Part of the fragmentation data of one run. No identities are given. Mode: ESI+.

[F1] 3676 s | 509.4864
373.2563 / 0.49
416.1107 / 0.19
424.2092 / 0.20
442.1480 / 0.11
453.2348 / 0.34
474.8773 / 0.16
479.4941 / 1.00

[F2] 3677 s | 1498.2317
748.6754 / 0.94
749.6750 / 1.00
750.7047 / 0.20
762.6998 / 0.18
763.7474 / 0.16
931.8188 / 0.08
932.7178 / 0.08
1438.2977 / 0.05

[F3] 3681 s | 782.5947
146.9799 / 0.64
184.0710 / 1.00
264.2653 / 0.07
577.4960 / 0.10
577.5707 / 0.05
599.4875 / 0.17
723.5262 / 0.17

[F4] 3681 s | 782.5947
193.0695 / 0.07
308.2661 / 0.15
464.2422 / 0.05
609.3528 / 0.12
620.3913 / 0.07
662.8859 / 0.12
723.6245 / 1.00

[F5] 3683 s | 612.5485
264.2652 / 1.00
265.2688 / 0.69

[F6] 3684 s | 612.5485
264.2726 / 1.00
265.2189 / 0.61
313.2481 / 0.10
314.3339 / 0.12
339.2807 / 0.11
340.2987 / 0.05
578.7256 / 0.10
595.8271 / 0.12
596.5935 / 0.19

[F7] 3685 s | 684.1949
149.0433 / 0.33
221.0819 / 0.43
225.0404 / 0.32
239.0922 / 0.17
285.0068 / 0.22
299.0587 / 0.16
341.0146 / 0.75
355.0663 / 0.66
359.0246 / 1.00
429.0840 / 0.39

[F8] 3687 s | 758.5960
184.0438 / 1.00
307.2508 / 0.05
583.9645 / 0.04
589.6218 / 0.17
631.4620 / 0.05
634.8163 / 0.09
635.7311 / 0.08
709.0662 / 0.04

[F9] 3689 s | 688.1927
343.0522 / 0.16
356.0508 / 0.09
357.0798 / 0.20
358.1089 / 0.09
359.0903 / 0.10
429.1320 / 0.13
430.1288 / 0.24
431.1177 / 1.00
432.0976 / 0.60
433.1049 / 0.89

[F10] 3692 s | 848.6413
183.9830 / 0.42
493.2078 / 0.02
562.3846 / 0.02
725.4910 / 0.02
779.7792 / 0.02
789.6906 / 0.05
830.7446 / 0.02
831.5858 / 0.03
848.6528 / 1.00

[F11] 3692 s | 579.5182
150.0791 / 0.35
159.0134 / 0.55
247.1701 / 0.91
248.2151 / 0.83
265.3158 / 0.75
266.3345 / 1.00
295.3170 / 0.50
313.2788 / 0.45
370.2206 / 0.60
405.9442 / 0.69

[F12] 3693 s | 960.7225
464.4279 / 0.17
493.4515 / 0.21
617.6226 / 0.26
716.6021 / 0.15
777.6086 / 0.27
818.6714 / 1.00
819.7706 / 0.17
836.5914 / 1.00
942.7146 / 0.77
944.0999 / 0.15

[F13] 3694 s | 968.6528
583.2550 / 0.15
614.7842 / 0.11
626.7673 / 0.92
644.6984 / 1.00
733.7168 / 0.12
788.9329 / 0.11
881.3040 / 0.11
910.0931 / 0.16
931.9503 / 0.12
961.0387 / 0.09

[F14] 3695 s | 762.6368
184.0711 / 1.00
185.0747 / 0.12
186.0754 / 0.04
322.3430 / 0.11

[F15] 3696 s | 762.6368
184.0946 / 0.06
322.3488 / 1.00
323.3374 / 0.08
638.6818 / 0.05

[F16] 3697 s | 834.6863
146.9793 / 0.07
184.0710 / 1.00
185.0770 / 0.06
388.2907 / 0.04
651.4716 / 0.10
675.1554 / 0.04
751.3663 / 0.04

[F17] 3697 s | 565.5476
137.1249 / 0.11
169.1915 / 1.00
239.2764 / 0.30
253.1850 / 0.55
257.2867 / 0.08
291.3125 / 0.58
297.2859 / 0.56
308.0617 / 0.13
325.3724 / 0.08
531.2913 / 0.11

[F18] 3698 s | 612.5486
178.9910 / 0.05
264.3226 / 1.00
288.1635 / 0.05
339.3330 / 0.05
356.1429 / 0.24
357.0140 / 0.16
423.3454 / 0.04
553.6396 / 0.07
594.5764 / 0.31
595.6934 / 0.37

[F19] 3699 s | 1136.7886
460.1844 / 0.26
544.2695 / 0.29
630.5356 / 0.24
938.8274 / 0.20
1020.6357 / 0.30
1021.8145 / 0.25
1058.8630 / 0.27
1104.6523 / 0.47
1118.8636 / 1.00
1119.6506 / 0.20

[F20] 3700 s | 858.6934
492.2904 / 0.86
619.7275 / 0.30
691.8809 / 0.49
798.5432 / 0.76
799.5917 / 1.00
800.7921 / 0.79
815.6594 / 0.53
840.9703 / 0.88
841.7980 / 0.46
844.0505 / 0.53

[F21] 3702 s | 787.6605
184.0821 / 1.00
184.9186 / 0.14
663.5519 / 0.04
728.6560 / 0.04
769.6924 / 0.12

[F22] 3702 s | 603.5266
247.2251 / 0.14
265.2182 / 0.93
321.2434 / 0.25
339.3117 / 0.20
511.5798 / 0.09
529.5625 / 0.39
530.5946 / 0.08
547.7235 / 0.08
585.6747 / 0.10
603.5227 / 1.00

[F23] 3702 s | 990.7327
364.3492 / 0.32
426.0385 / 0.68
591.5930 / 0.30
752.1852 / 0.22
849.6110 / 0.23
903.8376 / 0.27
931.8395 / 0.35
932.7321 / 0.47
934.7394 / 0.35
972.7799 / 1.00

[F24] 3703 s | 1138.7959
390.1338 / 0.17
487.4848 / 0.11
498.3362 / 0.15
650.9291 / 0.12
771.8030 / 0.17
782.5829 / 0.13
798.4709 / 0.14
953.8798 / 0.21
1075.5010 / 0.25
1120.9355 / 1.00

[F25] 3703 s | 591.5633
133.0634 / 0.19
225.2070 / 0.21
233.2207 / 0.23
261.2789 / 0.18
265.2011 / 0.82
281.3389 / 0.59
293.3617 / 0.24
309.1452 / 1.00
323.2928 / 0.41
335.3841 / 0.17

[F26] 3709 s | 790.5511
184.0568 / 0.65
184.9955 / 0.20
186.0510 / 0.08
479.4582 / 0.06
605.6457 / 1.00
611.3009 / 0.05
649.5702 / 0.05
731.6312 / 0.15
747.6528 / 0.11
773.5022 / 0.12

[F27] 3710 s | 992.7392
329.9796 / 0.17
389.0303 / 0.30
390.1834 / 0.12
650.5714 / 0.22
668.7811 / 0.16
932.7095 / 0.49
933.6869 / 1.00
934.7130 / 0.22
974.6647 / 0.63
983.7875 / 0.12

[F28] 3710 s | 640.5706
219.0925 / 0.04
283.3315 / 0.37
284.2739 / 0.13
285.3587 / 0.15
311.3309 / 0.19
312.3620 / 0.45
313.3558 / 0.10
411.2245 / 0.04
604.6089 / 0.07
622.7213 / 1.00

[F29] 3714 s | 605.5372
137.0829 / 0.07
149.1550 / 0.07
247.2201 / 0.22
265.1768 / 1.00
266.1619 / 0.22
267.1718 / 0.44
321.3357 / 0.17
341.3596 / 0.07
531.5620 / 0.24
549.5797 / 0.08

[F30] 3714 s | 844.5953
399.2701 / 0.20
502.7584 / 0.18
520.5892 / 0.60
639.4666 / 0.21
661.8289 / 0.18
721.5714 / 0.42
785.5698 / 1.00
789.6057 / 0.21
826.5735 / 0.25
836.3601 / 0.28

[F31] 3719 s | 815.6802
183.9933 / 1.00
184.9844 / 0.17
186.0362 / 0.08
756.7249 / 0.04
797.8268 / 0.20

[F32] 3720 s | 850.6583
184.0040 / 1.00
709.7218 / 0.09
791.7050 / 0.14

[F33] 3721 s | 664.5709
309.2182 / 0.37
310.1898 / 0.13
311.3450 / 0.74
323.2755 / 0.14
552.4617 / 0.14
568.5285 / 0.13
604.6339 / 0.15
607.4824 / 0.17
608.5051 / 1.00
646.7864 / 0.26

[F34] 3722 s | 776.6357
183.9993 / 1.00
184.9932 / 0.29
186.0785 / 0.11
635.6778 / 0.04

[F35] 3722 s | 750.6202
184.0290 / 1.00
185.0327 / 0.30
186.0454 / 0.13

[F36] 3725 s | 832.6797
184.0710 / 1.00
361.2699 / 0.04
387.2851 / 0.09

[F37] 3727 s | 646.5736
203.1449 / 0.16
270.2677 / 0.16
287.3310 / 0.44
288.2939 / 0.58
341.3985 / 0.15
361.3549 / 0.13
362.4193 / 0.21
616.7758 / 0.17
628.7073 / 1.00
629.6562 / 0.38

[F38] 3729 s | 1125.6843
843.4498 / 0.05
899.5763 / 0.30
955.5156 / 1.00
1011.5872 / 0.88
1012.1963 / 0.05
1067.8116 / 0.30
1107.9291 / 0.06

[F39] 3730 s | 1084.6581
390.0700 / 0.06
479.4306 / 0.05
724.5463 / 0.05
746.6420 / 0.08
790.7966 / 0.05
983.0890 / 0.05
1011.6187 / 0.13
1049.0459 / 0.05
1067.0298 / 0.40
1067.8075 / 1.00

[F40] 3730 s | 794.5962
146.9801 / 0.24
184.0712 / 1.00
307.2958 / 0.05
589.5481 / 0.11
611.5307 / 0.09
632.6255 / 0.05
735.5215 / 0.64
794.5947 / 0.23

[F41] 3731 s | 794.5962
613.7368 / 0.07
614.7067 / 0.06
632.6859 / 0.47
735.5903 / 1.00

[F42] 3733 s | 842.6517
184.0238 / 1.00
504.5158 / 0.08
617.6223 / 0.05
619.5446 / 0.06
783.7759 / 0.07
787.3051 / 0.95
806.6866 / 0.06
824.7921 / 0.14
825.6428 / 0.10
831.2773 / 0.08

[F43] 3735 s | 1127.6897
900.3960 / 0.14
901.5590 / 0.44
956.7742 / 0.70
957.6677 / 1.00
1012.6672 / 0.17
1013.6626 / 0.90
1014.2740 / 0.12
1067.8870 / 0.27
1068.7548 / 0.13
1069.8115 / 0.56

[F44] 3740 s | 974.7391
546.5150 / 0.14
632.7617 / 0.17
634.6577 / 0.08
650.7825 / 0.14
667.7799 / 0.13
812.7097 / 0.14
914.5850 / 0.23
930.0098 / 0.11
956.7404 / 1.00
965.7629 / 0.12

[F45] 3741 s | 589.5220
223.1476 / 0.41
241.2994 / 0.52
250.2092 / 0.26
253.2834 / 0.46
271.7141 / 0.41
277.3179 / 0.34
307.3728 / 0.32
465.3239 / 0.49
533.5099 / 1.00
571.9994 / 0.57

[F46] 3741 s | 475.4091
180.9601 / 0.33
222.1149 / 1.00
223.1591 / 0.42
321.3939 / 0.22
378.4152 / 0.46
383.3890 / 0.45
401.2437 / 0.34
419.3932 / 0.73
457.3979 / 0.32
465.9824 / 0.61

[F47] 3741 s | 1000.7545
184.0701 / 0.77
264.2656 / 1.00
272.9228 / 0.31
292.2936 / 0.55
390.0295 / 0.54
447.4247 / 0.26
539.9313 / 0.30
760.5123 / 0.28
903.8653 / 0.26
943.4902 / 0.28

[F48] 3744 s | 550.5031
439.2951 / 0.06
495.2942 / 1.00
532.5198 / 0.04

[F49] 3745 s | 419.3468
105.0701 / 0.05
121.1189 / 0.12
149.0615 / 0.95
167.1508 / 1.00
215.2126 / 0.11
307.3204 / 0.08
347.3092 / 0.08

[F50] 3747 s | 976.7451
632.7025 / 0.06
633.7291 / 0.10
634.6597 / 0.16
958.7563 / 1.00

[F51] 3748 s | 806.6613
264.2539 / 0.26
278.3224 / 0.24
511.4145 / 0.04
614.6868 / 0.07
626.6285 / 1.00
628.7401 / 0.16
644.7703 / 0.29
747.5691 / 0.13
748.7059 / 0.12
763.6812 / 0.38

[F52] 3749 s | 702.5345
255.8548 / 0.21
379.1864 / 1.00
390.4454 / 0.73
433.7946 / 0.33
642.2104 / 0.65
673.8208 / 0.65

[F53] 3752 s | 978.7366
487.4738 / 0.06
633.7629 / 0.07
634.6995 / 0.12
635.8066 / 0.07
636.7626 / 0.13
654.7801 / 0.08
796.8007 / 0.24
855.7041 / 0.06
958.9065 / 0.06
960.6902 / 1.00

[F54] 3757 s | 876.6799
184.0084 / 1.00
492.4272 / 0.13
592.2683 / 0.13
619.6835 / 0.12
694.6179 / 0.11
752.8496 / 0.12
773.6519 / 0.13
817.6458 / 0.26
858.3149 / 0.14
866.9392 / 0.25

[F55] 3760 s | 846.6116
120.9648 / 0.20
124.9986 / 0.05
146.9801 / 0.28
164.0064 / 0.18
184.0712 / 1.00
185.0746 / 0.10
186.0756 / 0.06
397.3630 / 0.07
663.5601 / 0.07
705.5711 / 0.16

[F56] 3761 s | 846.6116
184.1010 / 0.07
564.3539 / 0.07
661.6437 / 0.05
663.7236 / 0.05
705.4875 / 0.25
723.6844 / 0.09
787.6559 / 1.00
788.7028 / 0.13
803.6282 / 0.32
817.1792 / 0.08

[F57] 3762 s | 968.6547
464.7284 / 0.45
503.9947 / 0.37
630.4213 / 0.50
686.5886 / 0.59
838.6705 / 0.60
872.5680 / 0.37
908.6981 / 1.00
909.6704 / 0.35
950.3783 / 0.35
951.1521 / 0.97

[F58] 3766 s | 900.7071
184.0868 / 0.23
310.0450 / 0.17
464.4442 / 0.43
465.4344 / 0.12
492.3932 / 1.00
493.4858 / 0.38
591.6364 / 0.36
840.6805 / 0.22
841.7593 / 0.99
882.5812 / 0.21

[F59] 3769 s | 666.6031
264.2656 / 0.18
265.2497 / 0.06
282.2760 / 0.30
300.2863 / 0.35
318.2966 / 0.18
349.3427 / 0.04
630.6110 / 0.14
648.6209 / 1.00

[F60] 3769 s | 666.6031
229.9991 / 0.66
327.3427 / 1.00
345.3217 / 0.73
482.8568 / 0.44
542.6097 / 0.48
543.4661 / 0.54
605.4303 / 0.44
624.5983 / 0.78
636.7789 / 0.78
648.5547 / 0.48

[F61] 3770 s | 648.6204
264.2728 / 0.12
282.2560 / 0.12
384.3791 / 0.08
426.4655 / 0.04
618.7172 / 0.20
630.6683 / 1.00

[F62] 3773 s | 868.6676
184.0782 / 1.00
434.2873 / 0.24
464.3418 / 0.31
490.5392 / 0.15
545.3312 / 0.20
600.5228 / 0.15
683.6281 / 0.36
715.0198 / 0.22
809.7371 / 0.35
850.9231 / 0.18

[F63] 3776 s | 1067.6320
159.1961 / 0.04
177.1795 / 0.05
278.2844 / 0.05
390.0280 / 0.11
781.4796 / 0.04
787.3299 / 0.20
843.3832 / 0.86
899.4445 / 1.00
955.5096 / 0.96
1011.5703 / 0.20

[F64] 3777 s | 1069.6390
732.2596 / 0.10
787.3228 / 0.09
788.3272 / 0.39
789.3267 / 0.49
843.3821 / 0.10
844.3853 / 0.62
845.3904 / 1.00
900.4576 / 0.18
901.4526 / 0.41
957.5234 / 0.18

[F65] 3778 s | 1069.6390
956.7054 / 0.05
957.5472 / 0.17
1012.7427 / 0.15
1013.6133 / 1.00

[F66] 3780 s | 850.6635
184.0713 / 0.62
850.6650 / 1.00

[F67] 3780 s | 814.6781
184.0227 / 0.36
631.6914 / 0.32
632.7214 / 0.94
633.7734 / 0.41
634.7144 / 1.00
649.6467 / 0.18
650.6830 / 0.23
651.7128 / 0.24
652.6731 / 0.40
755.6167 / 0.16

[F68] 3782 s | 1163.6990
858.7434 / 0.33
861.8934 / 0.35
1002.1194 / 0.34
1023.8177 / 0.40
1027.0311 / 0.25
1072.3240 / 0.59
1093.2469 / 0.27
1118.4755 / 0.43
1146.1337 / 1.00
1147.1757 / 0.35

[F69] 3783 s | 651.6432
284.2309 / 0.05
297.2605 / 0.12
311.2673 / 0.24
616.6511 / 0.10
634.6896 / 1.00
635.4909 / 0.12

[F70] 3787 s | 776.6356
184.0020 / 1.00
184.9943 / 0.26
186.0246 / 0.12
591.6414 / 0.05
652.7397 / 0.04

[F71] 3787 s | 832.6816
184.0653 / 0.70
385.1854 / 0.26
446.4810 / 0.21
448.3500 / 1.00
474.4388 / 0.38
709.6008 / 0.25
772.6593 / 0.27
773.6660 / 0.22
789.7611 / 0.64
814.9099 / 0.62

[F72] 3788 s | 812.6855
184.0712 / 1.00
207.9957 / 0.14
252.2659 / 0.05
253.2687 / 0.04
264.2655 / 0.23
265.2690 / 0.21
266.2720 / 0.06
632.6163 / 0.14
634.6334 / 0.04

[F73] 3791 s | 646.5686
95.0847 / 0.08
109.1006 / 0.05
250.2503 / 0.25
252.2645 / 0.17
262.2494 / 1.00
264.2652 / 0.75
278.2433 / 0.05
278.2820 / 0.06
280.2600 / 0.21
282.2757 / 0.15

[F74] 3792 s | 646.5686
264.2021 / 0.06
280.3526 / 0.05
586.2780 / 0.04
616.6732 / 0.16
628.6271 / 1.00
629.6123 / 0.06

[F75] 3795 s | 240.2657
86.0814 / 0.08
125.1460 / 0.42
133.1393 / 0.13
134.1374 / 0.17
138.0339 / 0.08
157.1103 / 0.08
180.2154 / 0.10
198.2123 / 0.10
222.1508 / 1.00
223.2558 / 0.36

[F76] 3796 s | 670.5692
283.2751 / 0.18
312.3046 / 0.13
385.3144 / 0.19
386.3038 / 0.12
492.5709 / 0.12
612.6594 / 0.12
634.7878 / 0.23
652.2009 / 0.54
652.8425 / 1.00
653.5239 / 0.12

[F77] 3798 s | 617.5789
135.1352 / 0.06
279.2903 / 0.36
289.2610 / 0.12
291.2601 / 0.06
307.2409 / 0.85
327.3333 / 0.06
335.3574 / 0.14
341.3203 / 0.08
581.6638 / 0.06
599.6268 / 1.00

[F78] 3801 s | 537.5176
127.0773 / 0.11
141.1492 / 0.12
155.1050 / 0.24
169.2107 / 0.12
183.1134 / 0.09
225.1978 / 0.41
263.2840 / 0.31
281.2044 / 1.00
297.3166 / 0.46
520.1225 / 0.09

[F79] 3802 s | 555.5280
126.0868 / 0.31
270.3013 / 1.00
273.1069 / 0.43
298.7909 / 0.57
311.2786 / 0.55
479.7086 / 0.29
513.2601 / 0.26
536.0336 / 0.45
536.8139 / 0.18
537.8378 / 0.23

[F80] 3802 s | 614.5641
106.8995 / 0.06
133.0851 / 0.14
196.7633 / 0.04
220.1400 / 0.04
264.2653 / 1.00
315.2660 / 0.07
316.2700 / 0.06
422.8661 / 0.04
484.3024 / 0.05
566.6521 / 0.04

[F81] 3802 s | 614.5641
264.1823 / 1.00
281.2796 / 0.05
282.2990 / 0.04
297.3210 / 0.08
298.2400 / 0.07
313.3716 / 0.05
368.3690 / 0.07
371.3218 / 0.06
596.5518 / 0.10
597.4873 / 0.10

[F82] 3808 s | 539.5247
155.1811 / 0.34
156.1436 / 0.44
226.2497 / 0.99
263.3062 / 0.30
264.3207 / 0.35
281.3515 / 0.66
282.2035 / 1.00
283.3015 / 0.37
298.2517 / 0.62
299.3080 / 0.26

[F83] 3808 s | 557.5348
151.0453 / 0.47
221.0356 / 0.76
235.2868 / 0.31
314.2539 / 1.00
343.4128 / 0.52
499.1443 / 0.25
530.5080 / 0.20
539.7369 / 0.79
540.4196 / 0.64
548.6187 / 0.59

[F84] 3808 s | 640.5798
264.2655 / 1.00
283.2595 / 0.67
286.2021 / 0.14
292.2969 / 0.45
311.2906 / 0.34
313.2725 / 0.18
395.0893 / 0.61
586.6352 / 0.14
622.6071 / 0.52
640.5760 / 0.43

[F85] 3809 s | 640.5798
264.1701 / 0.06
283.2344 / 0.05
313.2640 / 0.81
339.3458 / 0.10
341.2461 / 0.09
367.3091 / 0.96
604.9786 / 0.06
605.5818 / 1.00
622.6671 / 0.24
623.6133 / 0.79

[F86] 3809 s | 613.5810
235.2608 / 0.20
264.3164 / 0.46
281.3315 / 0.87
297.1953 / 1.00
315.3579 / 0.19
327.2236 / 0.19
371.4109 / 0.48
492.2732 / 0.19
553.3931 / 0.22
591.6133 / 0.33

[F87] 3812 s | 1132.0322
498.6029 / 0.67
500.1638 / 0.64
832.3379 / 0.70
875.8673 / 0.75
998.7112 / 1.00
1068.9725 / 1.00
1071.7422 / 0.90
1074.7107 / 0.85
1096.8499 / 0.84
1113.9980 / 0.68

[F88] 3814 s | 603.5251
135.0482 / 0.35
247.2558 / 0.41
253.2431 / 1.00
279.1406 / 0.33
303.3544 / 0.33
319.2676 / 0.95
380.3735 / 0.31
529.4752 / 0.68
574.4583 / 0.45
585.6833 / 0.55

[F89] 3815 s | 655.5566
227.1605 / 0.07
269.1513 / 0.13
283.1944 / 0.06
293.1705 / 0.42
311.2104 / 1.00
341.3236 / 0.08
385.3133 / 0.39
387.2892 / 0.20
563.5562 / 0.06
637.5634 / 0.68

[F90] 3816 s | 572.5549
135.1147 / 0.22
400.7707 / 0.24
505.9436 / 0.20
510.5009 / 0.39
535.4665 / 0.14
549.3380 / 0.24
554.3377 / 0.32
555.5295 / 1.00
567.1453 / 0.31
568.1665 / 0.38

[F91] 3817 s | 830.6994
184.0539 / 0.45
490.2316 / 0.31
518.5016 / 0.19
602.7865 / 0.42
647.5674 / 0.19
668.7234 / 0.45
689.6012 / 0.21
787.0197 / 0.46
787.7399 / 0.66
812.2310 / 1.00

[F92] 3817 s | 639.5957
253.1484 / 0.31
283.2462 / 0.63
311.2898 / 0.54
312.2504 / 0.19
355.4373 / 0.21
387.4052 / 0.58
415.4631 / 1.00
429.6761 / 0.16
621.6296 / 0.61
622.8298 / 0.25

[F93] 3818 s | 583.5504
138.1321 / 0.12
277.2317 / 0.29
315.3860 / 0.13
398.1339 / 0.21
521.6622 / 0.27
538.3768 / 0.19
552.3006 / 0.34
555.8174 / 0.14
565.7311 / 1.00
571.2164 / 0.18

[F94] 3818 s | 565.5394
267.2544 / 0.38
307.3772 / 1.00
308.3786 / 0.61
309.3083 / 0.50
322.3104 / 0.34
327.3819 / 0.45
353.9524 / 0.42
453.4633 / 0.44
481.0151 / 0.62
519.4098 / 0.58

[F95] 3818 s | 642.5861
264.2418 / 0.08
341.3773 / 0.16
342.3366 / 0.08
425.4114 / 0.09
453.3371 / 0.08
537.5930 / 0.09
606.4491 / 0.10
607.5419 / 0.17
624.6342 / 1.00
625.6971 / 0.28

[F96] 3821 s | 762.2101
184.0062 / 0.47
281.0099 / 0.14
282.0015 / 0.10
282.9946 / 0.18
431.0953 / 0.14
432.0957 / 0.08
505.1336 / 0.17
506.0759 / 0.14
507.1017 / 0.20
620.6257 / 1.00

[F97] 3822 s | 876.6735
184.0081 / 1.00
508.2816 / 0.26
638.4489 / 0.19
693.7191 / 0.31
714.6370 / 0.26
753.6327 / 0.20
816.7250 / 0.25
817.8079 / 0.68
846.8146 / 0.18
858.7421 / 0.88

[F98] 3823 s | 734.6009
184.1009 / 1.00
462.3238 / 0.20
476.2842 / 0.22
477.4417 / 0.30
494.3675 / 0.19
571.8558 / 0.28
589.7262 / 0.25
611.6479 / 0.24
633.7140 / 0.25
721.3888 / 0.27

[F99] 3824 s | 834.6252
361.2749 / 0.14
474.3853 / 1.00
816.6782 / 0.16

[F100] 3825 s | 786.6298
184.0349 / 1.00
390.4442 / 0.09
392.3311 / 0.09
462.2733 / 0.25
488.3037 / 0.22
530.2902 / 0.06
674.8566 / 0.06
689.6587 / 0.07
727.6849 / 0.26
768.7764 / 0.20

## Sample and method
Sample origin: Homo sapiens
Instrument: LTQ Orbitrap Velos
This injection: treatment: pandemic H1N1 influenza virus (Cal04); extract: MPLEx chloroform/methanol, organic phase (lipids); material: cultured lung cells, lipid extract; method: lipidomics LC-MS/MS, positive mode, C18 column, LTQ Orbitrap Velos; time: 24 h; strain: Calu-3
Project: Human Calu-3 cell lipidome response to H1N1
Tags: omics, lipidomics, H7N9
